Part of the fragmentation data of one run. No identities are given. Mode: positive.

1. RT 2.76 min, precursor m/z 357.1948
(95.0160 6%) (119.0595 6%) (123.0545 6%) (133.0742 5%) (135.0921 5%) (137.0731 7%) (143.0589 7%) (145.0770 13%) (147.0571 6%) (147.0901 9%) (159.0924 8%) (161.1100 6%) (163.0218 7%) (163.0508 6%) (166.0711 9%) (172.0653 6%) (173.0710 5%) (179.0167 9%) (191.0850 6%) (197.1182 6%) (223.0452 6%) (233.0867 6%) (241.0615 6%) (243.1573 7%) (247.1134 6%) (339.1537 8%) (355.1776 18%) (357.1928 100%)

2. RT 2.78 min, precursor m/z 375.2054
(91.0210 2%) (93.0373 3%) (107.0549 3%) (109.0352 2%) (119.0567 3%) (123.0538 2%) (145.0390 2%) (149.0718 2%) (161.0719 2%) (163.0526 2%) (173.0733 3%) (177.0665 2%) (189.0338 3%) (219.0815 3%) (231.1251 2%) (233.0975 3%) (235.1121 2%) (247.1138 2%) (249.0941 2%) (275.1086 2%) (301.1687 2%) (313.1637 2%) (315.1436 2%) (315.1830 3%) (357.1963 5%) (359.2045 2%) (373.1889 32%) (375.2052 100%)

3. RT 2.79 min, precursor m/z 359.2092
(93.0363 7%) (95.0171 3%) (107.0560 4%) (121.0713 5%) (131.0571 4%) (133.0745 4%) (137.0357 4%) (143.0619 4%) (145.0753 4%) (159.0576 5%) (159.0930 5%) (167.0614 5%) (181.0746 3%) (183.0970 4%) (195.0981 4%) (199.1279 4%) (207.0835 4%) (225.1517 3%) (229.0671 6%) (280.0912 5%) (297.1755 4%) (301.1336 4%) (317.1600 7%) (341.1644 3%) (341.2003 4%) (357.1588 11%) (357.1951 42%) (359.2077 100%)

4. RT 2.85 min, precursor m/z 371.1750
(81.0340 11%) (91.0203 10%) (93.0373 9%) (97.0341 10%) (119.0558 16%) (121.0757 10%) (131.0552 15%) (133.0722 16%) (134.0427 9%) (135.0883 10%) (137.0691 27%) (147.0537 11%) (147.0922 12%) (159.0915 11%) (163.0844 20%) (165.0278 10%) (189.0673 11%) (205.0667 13%) (205.0980 12%) (245.0978 17%) (247.9169 15%) (289.1269 11%) (329.1261 10%) (353.1585 10%) (355.1817 19%) (357.1855 11%) (369.1653 18%) (371.1729 100%)

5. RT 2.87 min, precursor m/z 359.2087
(84.9258 4%) (105.0364 6%) (109.0700 3%) (119.0587 5%) (121.0706 4%) (133.0734 4%) (135.0896 3%) (147.0900 6%) (155.0633 3%) (163.0892 3%) (165.0677 5%) (167.0428 3%) (173.1122 3%) (175.0888 5%) (187.0915 3%) (189.1053 3%) (193.0640 4%) (233.1049 3%) (235.0771 3%) (243.1223 3%) (273.1262 3%) (331.1407 3%) (331.1812 3%) (339.1864 3%) (341.1996 4%) (343.1753 3%) (357.1946 21%) (359.2103 100%)

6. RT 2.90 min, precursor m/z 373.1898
(100.9391 6%) (137.0698 4%) (138.0389 4%) (138.9806 4%) (145.0346 4%) (161.0718 5%) (164.0582 5%) (175.0504 4%) (177.0665 5%) (185.0728 4%) (189.0700 7%) (191.0826 4%) (203.0835 5%) (234.1049 4%) (247.1151 4%) (249.9563 4%) (283.0677 3%) (315.1427 6%) (315.1881 5%) (327.1511 4%) (327.1804 4%) (331.1751 3%) (355.1799 5%) (355.9388 5%) (357.1518 7%) (357.1950 11%) (371.1729 20%) (373.1879 100%)

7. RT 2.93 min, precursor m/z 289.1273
(93.0365 10%) (95.0547 9%) (105.0398 10%) (107.0556 9%) (117.0413 6%) (119.0528 7%) (121.0384 6%) (121.0722 12%) (123.0511 6%) (131.0562 8%) (133.0366 8%) (133.0719 7%) (135.0546 6%) (135.0898 8%) (143.0596 16%) (145.0702 9%) (156.0670 6%) (157.0775 17%) (159.0949 7%) (161.1076 9%) (163.0896 8%) (173.1087 7%) (192.8886 6%) (199.1267 8%) (212.9726 6%) (215.1233 9%) (256.9427 6%) (289.1273 100%)

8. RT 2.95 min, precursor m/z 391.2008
(111.0504 4%) (137.0659 4%) (145.0746 5%) (147.0524 6%) (159.0567 4%) (163.0481 4%) (177.1068 4%) (189.0685 5%) (203.0866 4%) (205.1011 5%) (223.0828 5%) (247.1158 5%) (248.1148 4%) (265.1263 7%) (273.1305 5%) (289.1277 7%) (291.1453 5%) (329.1616 5%) (331.1772 22%) (343.1744 4%) (357.1591 6%) (359.1719 5%) (361.1894 5%) (371.1706 6%) (373.1907 7%) (389.1848 58%) (389.2242 15%) (391.2012 100%)

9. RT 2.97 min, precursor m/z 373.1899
(100.9392 4%) (119.0563 4%) (137.0707 3%) (149.0697 5%) (163.0486 13%) (164.0580 7%) (165.0682 3%) (177.0661 6%) (183.0970 4%) (189.0661 7%) (205.0621 6%) (205.1026 4%) (217.1011 5%) (229.9029 4%) (233.0961 5%) (235.1100 4%) (245.0981 9%) (247.9200 5%) (289.1269 7%) (297.9799 6%) (315.1462 6%) (327.1764 3%) (345.1720 3%) (355.1772 8%) (355.9408 4%) (357.1984 7%) (371.1747 28%) (373.1900 100%)

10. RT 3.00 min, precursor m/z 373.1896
(100.9399 5%) (120.9479 4%) (130.9702 3%) (131.0574 4%) (162.0406 4%) (162.9804 5%) (175.0488 4%) (177.0652 7%) (189.0665 9%) (203.0821 5%) (205.0651 4%) (219.0780 6%) (231.1170 4%) (233.0979 4%) (245.0987 10%) (247.1110 4%) (247.9167 6%) (259.1512 6%) (270.9629 4%) (289.1247 4%) (315.1490 10%) (331.1693 5%) (341.1639 4%) (351.9469 4%) (355.1782 12%) (357.1953 4%) (371.1734 30%) (373.1886 100%)

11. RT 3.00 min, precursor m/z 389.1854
(121.0377 6%) (145.0769 5%) (149.0306 6%) (161.0326 5%) (173.0696 7%) (177.0682 8%) (207.0823 4%) (217.1000 4%) (233.0982 45%) (243.0800 4%) (247.1163 5%) (261.0971 4%) (265.1263 12%) (275.1123 4%) (289.0831 4%) (331.1747 21%) (332.1812 4%) (343.1386 5%) (343.1771 6%) (355.1414 5%) (355.1772 4%) (359.1685 6%) (369.1603 4%) (371.1742 13%) (372.1778 4%) (373.1857 8%) (387.1700 47%) (389.1864 100%)

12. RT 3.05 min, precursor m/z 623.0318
(289.9302 4%) (331.9433 9%) (333.9391 3%) (351.9502 6%) (353.9435 4%) (393.9626 17%) (395.9585 4%) (413.9695 11%) (415.9657 11%) (455.9828 16%) (457.9787 5%) (475.9882 17%) (477.9853 29%) (540.0037 76%) (541.0063 8%) (558.0151 26%) (623.0317 100%)

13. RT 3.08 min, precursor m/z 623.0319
(289.9296 5%) (290.9143 4%) (331.9433 9%) (351.9510 7%) (353.9467 4%) (393.9637 17%) (395.9585 4%) (413.9707 11%) (415.9664 9%) (455.9826 14%) (457.9774 5%) (475.9890 18%) (477.9851 30%) (540.0035 75%) (541.0060 8%) (558.0157 25%) (623.0316 100%)

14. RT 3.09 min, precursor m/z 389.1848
(105.0399 4%) (107.0557 6%) (119.0159 4%) (119.0558 6%) (137.0703 6%) (165.0665 4%) (175.0490 4%) (175.0887 5%) (205.0642 4%) (207.0791 5%) (217.1011 6%) (233.0610 6%) (235.0776 5%) (261.0945 5%) (271.1207 4%) (275.1166 6%) (285.1660 4%) (301.1256 9%) (329.1244 4%) (331.1366 4%) (343.1805 5%) (345.1813 4%) (359.1714 13%) (369.1641 5%) (371.1758 8%) (373.1661 5%) (387.1694 50%) (389.1859 100%)

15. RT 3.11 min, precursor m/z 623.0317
(269.9222 5%) (289.9302 7%) (291.9259 4%) (331.9428 10%) (351.9508 9%) (353.9459 4%) (393.9626 19%) (395.9589 4%) (413.9709 12%) (415.9660 11%) (455.9826 16%) (457.9804 6%) (475.9894 21%) (477.9856 31%) (478.9853 4%) (540.0035 92%) (541.0075 10%) (558.0153 29%) (559.0182 4%) (623.0314 100%)

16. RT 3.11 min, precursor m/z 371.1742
(93.0371 13%) (100.9376 7%) (121.0355 13%) (133.0754 8%) (135.0521 8%) (138.9780 8%) (145.0709 8%) (149.0693 10%) (153.0650 8%) (157.0780 14%) (159.0896 7%) (162.0446 16%) (165.0668 10%) (171.0931 7%) (173.1112 7%) (177.0654 13%) (189.0676 10%) (191.0822 11%) (193.0610 8%) (205.0678 7%) (245.0992 18%) (247.1151 16%) (247.9172 13%) (315.1419 8%) (331.1734 11%) (355.1801 21%) (369.1574 17%) (371.1733 100%)

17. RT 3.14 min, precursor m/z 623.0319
(269.9221 4%) (289.9302 6%) (290.9146 4%) (331.9427 10%) (351.9513 8%) (353.9467 4%) (373.9560 4%) (393.9629 18%) (413.9695 12%) (415.9655 12%) (455.9826 16%) (457.9785 5%) (475.9892 18%) (477.9849 30%) (478.9851 4%) (540.0037 76%) (541.0066 10%) (558.0156 25%) (623.0317 100%)

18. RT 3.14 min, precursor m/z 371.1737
(95.0173 9%) (97.0332 8%) (100.9381 10%) (105.0381 10%) (107.0563 14%) (133.0725 14%) (149.0694 10%) (156.9929 10%) (161.1068 9%) (173.1084 10%) (175.0876 8%) (185.1105 8%) (204.9530 8%) (211.1289 9%) (227.0073 8%) (229.9050 10%) (231.0847 10%) (231.1196 8%) (241.0658 8%) (247.1128 59%) (247.9131 17%) (353.1601 17%) (355.1771 33%) (369.1577 22%) (369.1982 18%) (371.1735 100%)

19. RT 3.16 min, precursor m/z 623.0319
(269.9215 5%) (289.9301 4%) (329.9470 4%) (331.9439 11%) (351.9504 8%) (353.9456 4%) (393.9629 23%) (413.9699 13%) (415.9663 13%) (455.9831 18%) (457.9776 5%) (475.9890 21%) (477.9847 33%) (478.9837 4%) (540.0033 86%) (541.0062 10%) (558.0155 29%) (623.0325 100%)

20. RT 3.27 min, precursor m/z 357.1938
(107.0566 4%) (117.0413 3%) (131.0582 3%) (135.0163 3%) (142.9765 3%) (143.0615 4%) (144.0670 3%) (145.0780 5%) (147.0882 3%) (151.0882 3%) (158.0798 3%) (159.0556 5%) (161.0727 4%) (163.0518 3%) (163.0881 5%) (189.0668 4%) (190.0735 3%) (199.1231 3%) (203.0868 5%) (204.0889 3%) (217.1037 3%) (231.0457 3%) (243.1172 4%) (247.0882 3%) (339.1880 4%) (341.1979 4%) (355.1795 9%) (357.1939 100%)

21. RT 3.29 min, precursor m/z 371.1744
(58.9211 7%) (81.0353 11%) (83.0148 6%) (93.0361 6%) (133.0760 10%) (137.0711 18%) (139.0464 10%) (147.0597 9%) (153.0649 6%) (161.0717 7%) (163.0879 11%) (175.0500 13%) (189.0688 6%) (215.0366 6%) (233.0929 6%) (245.0975 6%) (247.1138 6%) (247.9153 11%) (288.9632 6%) (297.9738 8%) (313.1301 9%) (331.1426 6%) (331.9427 8%) (343.1737 6%) (355.1809 17%) (369.1586 11%) (371.1744 100%)

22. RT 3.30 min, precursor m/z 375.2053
(97.0340 1%) (145.0362 2%) (145.0748 2%) (147.0562 1%) (147.0927 2%) (161.0745 1%) (163.0520 1%) (165.0656 1%) (171.0917 1%) (173.0731 2%) (188.0981 1%) (189.0651 2%) (191.0839 1%) (219.0823 2%) (225.1113 1%) (233.0988 1%) (234.1060 2%) (235.1132 3%) (247.1136 2%) (275.1097 10%) (303.1830 2%) (315.1801 2%) (317.1272 1%) (329.1949 1%) (355.1801 1%) (357.1920 3%) (373.1902 18%) (375.2050 100%)

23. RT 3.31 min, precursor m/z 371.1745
(79.0178 10%) (105.0385 12%) (107.0547 21%) (112.9598 9%) (119.0524 9%) (131.0583 18%) (133.0737 14%) (137.0685 30%) (145.0770 9%) (151.0472 9%) (175.0509 19%) (177.0666 12%) (191.0867 12%) (217.1013 11%) (223.0471 15%) (247.1129 21%) (247.9154 16%) (250.9209 12%) (259.0731 10%) (275.1097 31%) (287.1115 9%) (311.1137 10%) (345.1919 15%) (353.1591 12%) (355.1779 19%) (369.1597 19%) (369.1927 17%) (371.1756 100%)

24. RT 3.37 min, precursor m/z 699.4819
(343.2113 3%) (358.1971 2%) (359.1785 7%) (359.2076 13%) (360.2146 3%) (361.2260 100%) (362.2290 23%) (363.2300 4%) (375.2037 3%) (376.2082 2%) (377.2227 3%)

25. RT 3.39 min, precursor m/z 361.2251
(93.0371 5%) (109.0347 3%) (111.0500 3%) (119.0563 8%) (121.0341 4%) (121.0726 3%) (131.0586 4%) (133.0732 3%) (137.0678 4%) (139.0500 3%) (145.0752 4%) (151.0486 4%) (157.0796 7%) (159.0930 7%) (163.0882 3%) (165.0678 4%) (167.0816 3%) (171.0910 5%) (173.0734 3%) (189.0677 7%) (190.0785 3%) (253.1798 4%) (259.1181 4%) (331.1814 4%) (343.2133 9%) (359.1764 21%) (359.2105 100%) (361.2240 64%)

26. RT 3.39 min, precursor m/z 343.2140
(93.0380 14%) (105.0380 11%) (107.0562 13%) (121.0719 8%) (128.0366 9%) (131.0587 10%) (135.0508 7%) (137.0707 17%) (143.0609 10%) (145.0750 17%) (155.0637 13%) (157.0787 16%) (159.0908 22%) (163.0889 18%) (169.0768 12%) (171.0947 9%) (183.0938 8%) (185.1077 10%) (191.0835 8%) (199.1278 12%) (203.0874 14%) (207.0792 8%) (207.1178 8%) (259.1178 8%) (273.0685 8%) (325.1674 11%) (341.1941 19%) (343.2140 100%)

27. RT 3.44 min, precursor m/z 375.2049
(119.0556 3%) (135.0522 2%) (147.0531 2%) (148.9850 2%) (151.0490 3%) (157.0762 4%) (163.0506 2%) (165.0653 2%) (177.0680 2%) (191.0459 3%) (191.0823 3%) (197.1138 2%) (203.0837 3%) (205.0678 2%) (217.1027 3%) (231.1189 38%) (232.1212 5%) (247.1139 3%) (249.1328 2%) (257.1330 2%) (263.1116 2%) (273.1282 4%) (275.1110 9%) (317.1241 4%) (357.1909 4%) (359.2089 2%) (373.1902 54%) (375.2047 100%)

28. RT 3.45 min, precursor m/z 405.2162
(121.0339 6%) (137.0747 10%) (145.0353 8%) (145.0744 6%) (159.0924 7%) (161.0725 9%) (177.0648 8%) (193.0567 6%) (203.0477 8%) (247.1116 6%) (259.1144 7%) (261.1339 7%) (263.0761 8%) (273.1245 6%) (275.1114 7%) (277.1257 8%) (303.1454 7%) (305.1228 6%) (357.1930 12%) (359.2036 10%) (361.1507 8%) (371.1750 10%) (373.1873 22%) (374.1958 11%) (387.2075 8%) (403.1678 16%) (403.2032 57%) (405.2178 100%)

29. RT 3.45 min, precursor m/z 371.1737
(97.0328 6%) (105.0384 11%) (109.0336 7%) (119.0558 6%) (133.0738 7%) (137.0699 9%) (143.0588 7%) (145.0748 6%) (157.0758 8%) (159.0914 8%) (163.0483 7%) (171.0932 6%) (176.9989 6%) (179.0469 5%) (189.0690 12%) (191.0851 7%) (231.1169 9%) (243.0765 7%) (271.1173 8%) (303.1386 6%) (313.1660 6%) (331.9452 7%) (341.1570 6%) (353.1686 7%) (355.1780 17%) (369.1569 14%) (369.1977 6%) (371.1724 100%)

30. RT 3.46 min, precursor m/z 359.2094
(79.0196 1%) (105.0374 3%) (107.0539 3%) (119.0570 3%) (128.0367 1%) (137.0704 2%) (145.0785 1%) (147.0521 1%) (149.0683 2%) (152.9982 1%) (159.0932 3%) (161.0740 1%) (169.0772 2%) (173.1106 2%) (183.0971 1%) (190.0786 2%) (197.0747 2%) (205.0631 1%) (231.1173 5%) (232.1210 2%) (253.0601 2%) (259.1492 2%) (340.1806 2%) (341.1964 11%) (342.1989 2%) (357.1587 6%) (357.1930 13%) (359.2090 100%)

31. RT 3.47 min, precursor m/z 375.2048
(109.0354 3%) (131.0593 4%) (137.0706 5%) (148.9898 3%) (149.0695 3%) (157.0785 5%) (159.0928 4%) (161.0703 5%) (164.9981 3%) (175.0525 3%) (189.0676 5%) (193.0640 3%) (231.1190 11%) (233.0980 3%) (235.1136 3%) (247.1138 7%) (249.1311 3%) (273.1265 3%) (275.1115 38%) (289.1273 4%) (317.1250 9%) (327.1775 3%) (331.1793 5%) (355.1748 8%) (357.1528 3%) (357.1898 5%) (373.1897 100%) (375.2044 88%)

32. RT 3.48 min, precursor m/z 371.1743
(105.0375 7%) (107.0543 6%) (119.0564 8%) (120.9521 7%) (123.0509 6%) (129.0161 6%) (131.0579 7%) (137.0694 9%) (165.0680 7%) (168.9927 6%) (201.0241 6%) (217.0573 6%) (229.0591 6%) (241.0603 7%) (243.0786 6%) (245.1005 7%) (247.1202 9%) (271.1105 8%) (275.1101 10%) (311.9361 7%) (317.1270 7%) (345.1964 6%) (353.1630 9%) (355.1768 34%) (356.1860 9%) (369.1570 14%) (369.1886 7%) (371.1740 100%)

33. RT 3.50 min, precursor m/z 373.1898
(58.9226 2%) (105.0386 4%) (133.0722 2%) (137.0693 2%) (145.0787 3%) (163.0489 2%) (173.0800 2%) (183.0960 2%) (189.0690 11%) (193.0661 3%) (205.0644 2%) (217.1022 3%) (225.0633 2%) (231.1172 6%) (245.0993 3%) (247.1154 16%) (247.9144 2%) (248.1226 3%) (275.1115 23%) (276.1216 2%) (277.1281 2%) (315.1444 8%) (317.1612 3%) (331.1748 3%) (355.1782 17%) (357.1931 3%) (371.1743 22%) (373.1899 100%)

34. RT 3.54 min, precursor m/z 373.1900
(133.0717 3%) (137.0682 4%) (149.0325 3%) (159.0909 2%) (161.0736 4%) (163.0487 3%) (163.0879 3%) (189.0677 3%) (207.0792 3%) (219.0808 4%) (229.1037 2%) (231.1180 2%) (245.0992 3%) (247.1160 5%) (259.1159 3%) (273.1331 2%) (275.1092 6%) (287.9369 2%) (313.9306 3%) (327.1804 2%) (329.1598 3%) (331.1804 3%) (341.1594 2%) (355.1816 10%) (357.2010 5%) (371.1739 23%) (371.2134 3%) (373.1897 100%)

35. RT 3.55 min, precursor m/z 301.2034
(93.0377 50%) (95.0526 36%) (105.0388 55%) (107.0544 45%) (119.0576 56%) (121.0727 31%) (123.0518 35%) (129.0424 28%) (131.0578 53%) (133.0741 65%) (137.0699 26%) (143.0593 76%) (144.0673 25%) (145.0753 88%) (147.0904 52%) (155.0596 37%) (157.0770 100%) (159.0928 67%) (161.0710 35%) (163.0879 40%) (171.0949 52%) (173.1097 38%) (177.1044 28%) (183.0971 34%) (185.1115 35%) (197.1102 31%) (199.1273 69%) (225.1452 33%)

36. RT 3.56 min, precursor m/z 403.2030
(91.0218 10%) (93.0377 15%) (105.0385 9%) (107.0561 10%) (119.0580 18%) (143.0616 11%) (147.0540 11%) (153.0673 10%) (173.0707 13%) (175.0884 13%) (221.0558 13%) (231.0804 10%) (253.0594 11%) (259.1140 9%) (273.1378 10%) (275.1104 16%) (341.1647 10%) (343.1754 18%) (343.2133 14%) (357.1930 23%) (359.2066 17%) (360.2099 15%) (361.2320 9%) (373.1877 14%) (385.1897 10%) (387.1724 12%) (401.1889 19%) (403.2021 100%)

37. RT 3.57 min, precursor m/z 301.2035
(81.0359 21%) (91.0217 24%) (93.0369 26%) (95.0531 26%) (105.0393 55%) (107.0555 42%) (119.0572 60%) (121.0733 26%) (131.0578 42%) (133.0744 67%) (137.0695 28%) (143.0594 45%) (145.0750 66%) (147.0909 43%) (155.0611 23%) (157.0774 100%) (159.0927 63%) (161.0726 42%) (161.1084 30%) (163.0884 23%) (169.0774 36%) (171.0939 31%) (173.1091 32%) (175.0896 23%) (183.0945 33%) (185.1114 41%) (199.1280 47%) (201.1428 24%)

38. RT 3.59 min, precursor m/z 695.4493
(231.1171 12%) (341.1944 3%) (343.1781 5%) (343.2178 2%) (345.1925 7%) (355.1758 3%) (357.1583 6%) (357.1939 33%) (358.1971 9%) (359.2104 100%) (360.2133 20%) (361.1890 15%) (362.1901 3%) (371.1763 3%) (373.1883 16%) (374.1935 3%) (375.1709 2%) (375.2049 9%)

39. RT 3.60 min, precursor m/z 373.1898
(100.9410 2%) (105.0375 3%) (119.0559 3%) (123.0527 2%) (137.0700 4%) (159.0932 2%) (175.0533 2%) (177.0657 3%) (205.0656 3%) (221.0983 2%) (229.9094 2%) (231.1165 3%) (247.1148 3%) (259.1199 2%) (261.1302 2%) (265.0954 3%) (273.1338 2%) (275.1123 3%) (313.1288 2%) (327.1825 2%) (329.1636 5%) (331.1749 5%) (353.1615 5%) (353.9512 2%) (355.1794 10%) (357.1923 5%) (371.1738 24%) (373.1897 100%)

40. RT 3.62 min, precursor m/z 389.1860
(107.0590 9%) (119.0533 9%) (124.9634 9%) (135.0533 8%) (145.0780 8%) (163.0493 11%) (163.0889 9%) (165.0644 7%) (189.0684 8%) (207.0804 20%) (219.0817 7%) (221.0961 39%) (233.0972 10%) (247.1139 9%) (273.1324 10%) (289.1283 48%) (290.1275 8%) (329.1600 8%) (331.1387 9%) (331.1650 9%) (341.1977 17%) (343.2133 12%) (357.1909 8%) (359.2122 9%) (373.1924 16%) (387.1705 29%) (387.2058 52%) (389.1877 100%)

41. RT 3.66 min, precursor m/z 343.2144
(93.0376 9%) (95.0539 7%) (105.0393 6%) (119.0580 11%) (121.0698 6%) (131.0602 6%) (133.0753 8%) (135.0895 10%) (137.1081 6%) (143.0580 7%) (145.0757 9%) (148.0560 5%) (157.0741 10%) (159.0926 13%) (161.1096 7%) (171.0957 5%) (173.1072 5%) (183.0954 9%) (199.1242 5%) (227.0456 5%) (227.1271 5%) (240.2144 8%) (325.2028 6%) (327.1834 7%) (329.1694 5%) (341.1711 11%) (341.1996 10%) (343.2131 100%)

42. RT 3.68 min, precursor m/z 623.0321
(269.9239 4%) (289.9301 5%) (331.9427 8%) (351.9499 6%) (353.9464 4%) (393.9634 17%) (413.9704 10%) (415.9660 11%) (455.9824 16%) (457.9778 5%) (475.9893 15%) (477.9852 29%) (540.0041 77%) (541.0057 9%) (558.0154 26%) (623.0322 100%)

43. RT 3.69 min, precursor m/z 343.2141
(105.0396 6%) (117.0369 7%) (119.0569 5%) (123.0859 5%) (129.0411 5%) (131.0589 8%) (133.0404 5%) (133.0746 8%) (141.0479 5%) (145.0730 10%) (147.0932 6%) (161.0735 5%) (163.0537 7%) (165.0677 6%) (171.0912 6%) (173.1087 5%) (177.0034 6%) (177.1412 5%) (187.0915 5%) (189.0683 7%) (197.1121 13%) (211.1310 6%) (240.2164 7%) (285.2119 5%) (325.2011 7%) (341.1634 8%) (341.1961 11%) (343.2125 100%)

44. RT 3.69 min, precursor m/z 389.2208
(231.1184 5%) (325.2021 11%) (343.2139 100%) (344.2167 16%) (345.2202 2%) (389.2190 3%)

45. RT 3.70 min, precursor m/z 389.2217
(231.1184 6%) (325.2031 11%) (343.2139 100%) (344.2169 17%) (389.2218 3%)

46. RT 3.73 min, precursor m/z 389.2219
(93.0369 3%) (105.0370 3%) (137.0706 2%) (147.0919 4%) (157.0793 2%) (231.1193 9%) (325.2018 14%) (329.1623 3%) (329.1966 2%) (343.2136 100%) (344.2179 15%) (387.1682 5%) (387.2081 8%) (389.2194 14%)

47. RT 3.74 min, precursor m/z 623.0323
(269.9225 4%) (289.9294 5%) (331.9433 10%) (351.9500 6%) (393.9629 18%) (413.9703 11%) (415.9662 10%) (455.9811 14%) (457.9780 5%) (475.9901 16%) (477.9850 27%) (540.0037 82%) (541.0079 9%) (558.0150 25%) (623.0320 100%)

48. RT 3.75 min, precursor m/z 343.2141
(119.0574 29%) (121.0729 30%) (133.0728 38%) (135.0513 31%) (145.0743 35%) (147.0512 22%) (149.0735 51%) (156.0717 26%) (156.9917 22%) (157.0784 31%) (161.0695 63%) (163.0523 35%) (173.1107 35%) (179.0833 28%) (183.1009 23%) (197.1143 61%) (203.0830 37%) (209.0798 25%) (213.1076 24%) (223.0936 22%) (227.0388 22%) (229.0570 23%) (241.0240 21%) (251.0940 21%) (327.1868 27%) (341.1660 44%) (341.1962 68%) (343.2143 100%)

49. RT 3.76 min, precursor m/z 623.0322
(269.9220 4%) (289.9294 5%) (331.9438 7%) (333.9400 3%) (351.9512 6%) (353.9473 4%) (393.9634 16%) (395.9594 3%) (413.9697 11%) (415.9655 11%) (455.9816 13%) (457.9754 4%) (475.9900 17%) (477.9848 30%) (540.0033 73%) (541.0065 10%) (558.0148 23%) (623.0312 100%)

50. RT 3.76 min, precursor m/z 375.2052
(119.0568 4%) (121.0382 2%) (127.0498 2%) (131.0601 2%) (135.0544 2%) (143.0605 2%) (149.0717 2%) (159.0950 4%) (171.0971 2%) (185.1094 2%) (189.0704 2%) (191.0834 12%) (201.1092 2%) (207.0786 2%) (231.1159 11%) (247.1158 6%) (259.1137 3%) (259.1504 7%) (260.1539 2%) (273.1625 2%) (275.1090 2%) (329.1622 2%) (331.1766 10%) (355.1771 5%) (356.1757 2%) (357.1972 5%) (373.1890 49%) (375.2059 100%)

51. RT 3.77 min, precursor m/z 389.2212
(93.0375 4%) (107.0547 5%) (145.0733 7%) (147.0561 7%) (153.0307 4%) (165.0667 5%) (173.1104 5%) (175.0512 7%) (189.0639 5%) (193.0618 4%) (219.0857 5%) (225.0267 5%) (231.1166 9%) (247.1111 6%) (257.1358 4%) (261.1316 8%) (325.2025 10%) (329.1942 6%) (343.1765 8%) (343.2138 100%) (344.2180 15%) (355.1759 5%) (357.1580 8%) (357.1956 9%) (373.1837 5%) (387.1738 20%) (387.2064 34%) (389.2184 33%)

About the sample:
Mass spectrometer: maXis
Study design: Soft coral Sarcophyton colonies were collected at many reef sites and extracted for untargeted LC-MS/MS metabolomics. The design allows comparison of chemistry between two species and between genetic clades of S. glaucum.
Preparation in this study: Dried coral extracted with dichloromethane-methanol (1:1); internal standard added; reverse-phase C18 LC, ESI positive, maXis QTOF.
Extract: dichloromethane-methanol (1:1)
Run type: standard
Method: C18 reverse phase, ESI positive, maXis
Data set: Sarcophyton coral samples from Palau
